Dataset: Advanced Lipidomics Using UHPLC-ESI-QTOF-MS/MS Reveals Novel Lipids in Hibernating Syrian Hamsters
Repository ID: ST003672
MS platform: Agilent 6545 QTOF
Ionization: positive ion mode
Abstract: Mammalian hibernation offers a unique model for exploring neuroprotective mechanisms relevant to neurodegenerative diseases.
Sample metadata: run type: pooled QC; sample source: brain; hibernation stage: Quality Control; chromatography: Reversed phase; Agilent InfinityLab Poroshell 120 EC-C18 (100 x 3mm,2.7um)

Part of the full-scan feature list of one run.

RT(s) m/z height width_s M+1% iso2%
34 540.447 8.6e2 29 - -
38 584.473 7.3e2 25 - -
39 430.388 8.4e2 10 - -
40 443.305 2.0e3 3 - -
40 395.304 1.8e3 3 - -
40 429.289 1.6e3 3 - -
40 409.321 1.5e3 3 - -
40 423.336 1.2e3 3 - -
40 452.394 9.7e2 19 - -
40 457.322 9.4e2 5 - -
41 496.421 9.5e2 23 - -
42 277.104 5.8e3 4 - -
42 297.034 5.7e3 4 - -
42 241.081 4.6e3 4 - -
42 337.145 1.5e3 3 - -
42 346.042 1.1e3 4 - -
42 116.107 8.0e2 7 - -
43 283.019 7.5e3 3 - -
43 146.117 7.4e3 3 - -
43 144.065 4.8e3 3 - -
43 164.127 4.3e3 4 - -
43 204.123 3.7e3 5 - -
43 348.071 3.6e3 6 - -
43 101.071 3.6e3 4 - -
43 243.027 2.9e3 5 - -
43 127.039 2.5e3 3 - -
43 172.097 2.3e3 5 - -
43 116.034 2.2e3 6 - -
43 109.028 2.1e3 3 - -
43 139.051 1.8e3 7 - -
43 112.051 1.6e3 7 - -
44 652.411 6.4e3 6 - -
44 148.004 5.0e3 3 - -
44 178.009 4.6e3 4 - -
44 291.071 4.1e3 4 - -
44 249.155 2.1e3 11 - -
44 241.155 2.1e3 9 - -
45 191.040 8.0e3 3 - -
45 112.896 6.2e3 3 - -
45 265.212 5.7e3 3 - -
45 284.973 5.6e3 4 - -
45 388.254 4.6e3 6 - -
45 215.965 4.5e3 5 - -
45 104.992 4.5e3 3 - -
45 169.059 4.3e3 5 - -
45 164.008 3.5e3 3 - -
45 166.951 3.3e3 4 - -
45 159.028 3.1e3 4 - -
45 193.983 2.8e3 5 - -
45 114.893 2.7e3 4 - -
45 674.345 2.6e3 3 - -
45 172.031 2.6e3 4 - -
45 203.932 2.5e3 3 - -
45 296.066 2.3e3 6 - -
45 140.069 2.0e3 6 - -
45 282.049 1.5e3 4 - -
46 162.149 8.3e3 4 - -
46 316.920 6.3e3 3 - -
46 231.939 5.9e3 5 - -
46 152.022 5.3e3 5 - -
46 218.943 4.7e3 4 - -
46 138.938 3.9e3 4 - -
46 179.982 3.5e3 4 - -
46 181.961 3.5e3 3 - -
46 234.917 3.2e3 4 - -
46 200.068 3.0e3 6 - -
46 151.951 2.9e3 3 - -
46 398.924 2.8e3 3 - -
46 382.950 2.8e3 4 - -
46 344.228 2.7e3 7 17 -
46 176.008 2.6e3 4 - -
46 245.954 2.4e3 5 - -
46 260.932 2.4e3 5 - -
46 332.894 2.3e3 3 - -
46 480.927 2.3e3 3 - -
46 234.940 2.2e3 3 - -
46 195.978 2.2e3 4 - -
46 224.987 2.1e3 4 - -
46 180.003 2.0e3 3 - -
46 223.973 1.9e3 4 - -
46 149.993 1.7e3 4 - -
46 140.053 1.6e3 4 - -
46 476.985 1.5e3 4 - -
46 182.082 1.3e3 7 - -
46 288.925 1.3e3 4 - -
46 503.334 1.2e3 4 - -
46 110.035 1.2e3 6 - -
46 327.202 1.2e3 12 - -
46 214.956 1.2e3 5 - -
46 547.361 1.2e3 5 - -
46 489.318 1.0e3 8 - -
46 313.942 1.0e3 4 - -
46 261.928 9.8e2 4 - -
46 158.040 9.6e2 6 - -
46 463.268 9.4e2 7 - -
46 120.066 9.4e2 9 - -
46 557.446 8.7e2 7 - -
46 272.951 8.6e2 4 - -
46 591.387 8.5e2 5 - -
46 342.955 7.9e2 4 - -
46 233.937 7.8e2 7 - -
46 329.916 7.6e2 4 - -
47 174.130 6.3e3 4 - -
47 175.002 5.3e3 7 - -
47 208.013 5.0e3 4 - -
47 108.946 3.8e3 6 - -
47 247.913 2.9e3 6 - -
47 192.040 2.7e3 4 - -
47 276.905 2.4e3 4 - -
47 209.957 2.0e3 6 - -
47 491.300 1.5e3 7 - -
47 239.084 1.2e3 4 - -
47 210.894 1.2e3 6 - -
47 459.306 1.1e3 16 - -
47 226.867 1.0e3 5 - -
47 214.850 9.4e2 6 - -
47 249.911 8.2e2 4 - -
48 188.069 3.4e3 5 - -
48 241.998 2.9e3 4 - -
48 196.878 2.9e3 9 - -
48 212.852 2.8e3 6 - -
48 320.975 2.4e3 16 - -
48 336.949 2.3e3 8 - -
48 226.024 2.0e3 4 - -
48 136.977 1.9e3 6 - -
48 160.901 1.6e3 21 - -
48 226.181 1.5e3 4 - -
48 259.985 1.5e3 4 - -
48 166.054 1.4e3 8 - -
48 272.187 1.3e3 4 - -
48 176.066 1.3e3 4 - -
48 378.216 1.0e3 6 - -
48 230.186 7.9e2 12 - -
48 174.896 7.6e2 10 - -
48 110.944 7.6e2 9 - -
48 205.096 7.4e2 4 - -
49 166.086 8.1e3 5 14 -
49 298.994 3.2e3 11 - -
49 252.159 2.9e3 4 - -
49 176.875 2.7e3 10 - -
49 241.106 2.0e3 4 - -
49 244.011 1.7e3 5 - -
49 262.083 1.6e3 5 - -
49 445.162 1.6e3 6 - -
49 107.050 1.6e3 5 - -
49 126.105 1.3e3 6 - -
49 109.076 1.1e3 8 - -
49 461.157 1.0e3 5 - -
49 192.124 8.8e2 11 - -
49 349.199 8.8e2 9 - -
49 485.287 8.0e2 16 - -
49 509.178 7.9e2 5 - -
49 178.874 7.5e2 7 - -
50 331.117 5.9e3 4 - -
50 293.161 4.8e3 4 - -
50 206.055 4.6e3 19 - -
50 351.214 3.6e3 5 20 -
50 461.193 2.6e3 10 32 -
50 477.189 2.1e3 8 23 -
50 429.167 1.6e3 9 - -
50 459.178 1.5e3 6 - -
50 270.181 1.5e3 4 - -
50 463.208 1.4e3 8 33 -
50 479.202 1.4e3 6 - -
50 493.183 1.4e3 6 - -
50 475.173 1.3e3 6 - -
50 260.197 1.2e3 12 - -
50 447.177 1.2e3 6 - -
50 277.176 1.2e3 11 - -
50 152.071 8.4e2 6 - -
50 457.219 8.3e2 4 - -
51 431.183 1.5e3 9 - -
51 225.016 1.3e3 27 - -
51 176.139 1.2e3 4 - -
51 455.204 1.2e3 7 - -
51 443.184 1.2e3 10 - -
51 441.188 1.0e3 10 - -
51 199.085 9.1e2 7 - -
51 213.075 8.9e2 11 - -
52 203.149 5.0e3 7 12 -
52 178.108 1.9e3 14 - -
52 415.189 1.5e3 7 - -
52 125.000 1.4e3 11 - -
52 292.196 1.2e3 5 - -
52 407.183 1.0e3 10 - -
52 369.132 9.8e2 6 - -
52 327.141 8.4e2 13 - -
52 217.156 8.3e2 4 - -
52 112.094 7.5e2 5 - -
53 144.102 4.0e3 19 - -
53 555.364 2.7e3 3 - -
53 384.295 1.5e3 158 - -
53 391.189 1.5e3 7 - -
53 278.185 1.3e3 4 - -
53 301.218 1.1e3 10 - -
53 447.212 1.1e3 11 - -
53 208.133 9.3e2 22 - -
54 228.196 3.1e3 5 15 -
54 189.134 3.1e3 13 - -
54 445.199 2.7e3 8 30 -
